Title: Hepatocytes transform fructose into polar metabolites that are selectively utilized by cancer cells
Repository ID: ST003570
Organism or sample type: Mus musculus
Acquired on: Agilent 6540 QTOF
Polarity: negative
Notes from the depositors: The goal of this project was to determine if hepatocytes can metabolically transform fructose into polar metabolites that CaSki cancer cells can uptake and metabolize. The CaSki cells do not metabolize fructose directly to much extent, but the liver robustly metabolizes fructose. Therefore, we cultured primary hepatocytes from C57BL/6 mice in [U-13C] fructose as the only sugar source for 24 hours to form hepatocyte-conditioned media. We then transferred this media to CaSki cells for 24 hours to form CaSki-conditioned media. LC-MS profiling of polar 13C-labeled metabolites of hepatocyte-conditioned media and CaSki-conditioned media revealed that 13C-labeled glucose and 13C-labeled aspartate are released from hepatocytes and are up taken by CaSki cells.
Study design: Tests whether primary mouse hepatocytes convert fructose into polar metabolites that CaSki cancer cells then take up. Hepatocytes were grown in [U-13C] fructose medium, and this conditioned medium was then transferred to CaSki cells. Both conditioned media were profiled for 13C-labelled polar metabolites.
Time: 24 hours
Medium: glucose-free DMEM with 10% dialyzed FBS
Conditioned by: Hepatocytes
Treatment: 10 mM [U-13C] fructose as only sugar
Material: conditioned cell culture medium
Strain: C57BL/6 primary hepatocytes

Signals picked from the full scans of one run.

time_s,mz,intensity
397,450.815,8.7e2
398,392.860,2.4e3
398,182.987,2.4e3
398,288.896,2.3e3
398,410.826,1.5e3
398,302.867,9.0e2
398,121.031,6.9e2
398,149.002,6.8e2
399,192.090,2.3e3
399,458.831,1.8e3
399,354.862,1.3e3
399,368.843,1.2e3
399,302.870,9.5e2
400,262.877,1.2e3
400,131.983,1.1e3
400,200.944,1.1e3
400,498.827,1.0e3
401,102.993,2.2e3
401,546.829,1.1e3
401,612.801,1.0e3
401,460.829,8.7e2
401,564.797,8.2e2
401,187.091,7.5e2
402,178.844,9.3e2
402,408.834,8.0e2
402,575.127,7.3e2
403,440.864,2.9e3
403,268.931,1.4e3
403,150.099,8.5e2
404,394.978,2.5e3
404,506.837,1.7e3
404,416.846,1.5e3
404,494.969,7.8e2
404,490.963,7.2e2
404,982.011,7.0e2
405,272.925,2.2e3
405,139.045,1.4e3
405,146.981,1.3e3
405,595.101,1.2e3
405,456.837,9.7e2
405,288.969,6.9e2
406,101.991,2.8e3
406,131.985,1.8e3
406,206.951,1.4e3
406,312.988,7.6e2
407,162.962,2.8e3
407,310.881,2.5e3
407,230.986,1.2e3
407,124.001,1.2e3
407,354.866,7.5e2
407,117.960,7.4e2
408,369.968,7.3e2
409,103.962,9.6e2
410,560.891,1.2e3
410,176.844,1.2e3
410,223.795,9.4e2
410,378.896,8.0e2
410,375.930,7.4e2
410,143.112,7.4e2
410,168.038,6.9e2
411,560.881,1.3e3
411,416.844,1.1e3
411,158.994,1.0e3
411,215.040,8.6e2
412,285.978,2.5e3
412,497.885,1.2e3
412,490.972,8.8e2
413,529.904,9.9e2
413,180.994,9.7e2
413,75.035,9.7e2
413,135.950,7.9e2
414,224.061,1.3e3
414,422.968,9.0e2
414,57.079,8.5e2
414,87.030,7.2e2
414,133.990,6.9e2
414,333.944,6.8e2
415,423.939,1.8e3
415,127.899,1.2e3
416,243.039,2.7e3
416,212.840,1.1e3
416,168.969,1.0e3
417,95.982,1.6e3
417,288.976,1.2e3
417,227.205,8.2e2
418,122.046,2.2e3
418,114.938,2.0e3
418,463.931,1.9e3
418,145.993,1.5e3
418,230.991,1.3e3
418,118.963,1.3e3
418,126.966,1.3e3
418,130.089,8.4e2
419,194.992,2.6e3
419,303.996,2.3e3
419,171.037,1.3e3
419,391.927,1.2e3
419,74.999,9.8e2
419,562.871,9.5e2
419,263.999,9.5e2
419,373.938,8.9e2
420,355.184,2.0e3
420,112.987,1.7e3
420,444.989,1.1e3
420,494.973,9.0e2
420,414.986,8.7e2
420,437.808,7.7e2
421,285.981,2.7e3
421,252.001,2.5e3
421,291.047,2.1e3
421,183.984,1.5e3
421,273.035,9.8e2
421,170.006,9.7e2
421,63.035,8.9e2
421,304.070,8.8e2
421,375.931,6.8e2
422,282.095,2.1e3
422,135.049,2.1e3
422,175.039,1.2e3
422,215.036,1.2e3
422,160.044,1.2e3
422,178.846,1.1e3
422,87.027,1.0e3
422,396.171,1.0e3
423,179.020,2.6e3
423,250.047,2.4e3
423,85.995,2.1e3
423,145.998,1.6e3
423,129.009,1.3e3
423,259.082,1.2e3
423,317.003,1.2e3
423,520.952,8.7e2
423,345.993,7.7e2
424,300.104,2.6e3
424,229.042,1.9e3
424,241.023,1.9e3
424,324.981,1.7e3
424,102.046,1.4e3
424,343.124,1.3e3
424,280.989,1.0e3
424,311.168,7.0e2
425,206.057,2.9e3
425,60.015,2.8e3
425,104.037,2.5e3
425,183.070,2.3e3
425,255.048,1.5e3
425,415.127,1.4e3
425,235.963,1.1e3
425,170.010,1.0e3
425,325.960,7.1e2
426,282.092,2.5e3
426,383.026,2.3e3
426,171.043,2.1e3
426,89.039,1.6e3
426,192.001,1.5e3
426,76.039,1.4e3
426,75.032,1.4e3
426,301.946,1.2e3
426,281.077,1.2e3
426,151.061,1.1e3
426,423.208,1.0e3
426,212.007,1.0e3
426,139.009,9.6e2
426,209.066,9.5e2
426,333.950,8.6e2
426,143.111,8.3e2
426,86.053,7.7e2
426,133.017,6.8e2
427,247.070,2.4e3
427,373.166,1.8e3
427,392.138,1.8e3
427,314.118,1.3e3
427,77.015,1.2e3
427,294.182,1.1e3
427,329.107,9.0e2
427,304.135,8.4e2
427,312.024,7.4e2
427,119.041,7.2e2
427,424.200,6.8e2
428,355.185,2.8e3
428,169.078,2.0e3
428,153.062,1.7e3
428,132.026,1.5e3
428,212.840,1.1e3
428,327.095,8.7e2
428,125.054,8.1e2
428,216.834,7.2e2
429,130.010,2.8e3
429,169.073,2.2e3
429,179.055,2.1e3
429,120.056,1.7e3
429,285.046,1.7e3
429,413.121,1.6e3
429,348.164,1.3e3
429,409.121,1.3e3
429,126.905,7.8e2
430,267.030,2.1e3
430,401.135,1.2e3
430,102.049,1.1e3
430,86.971,1.0e3
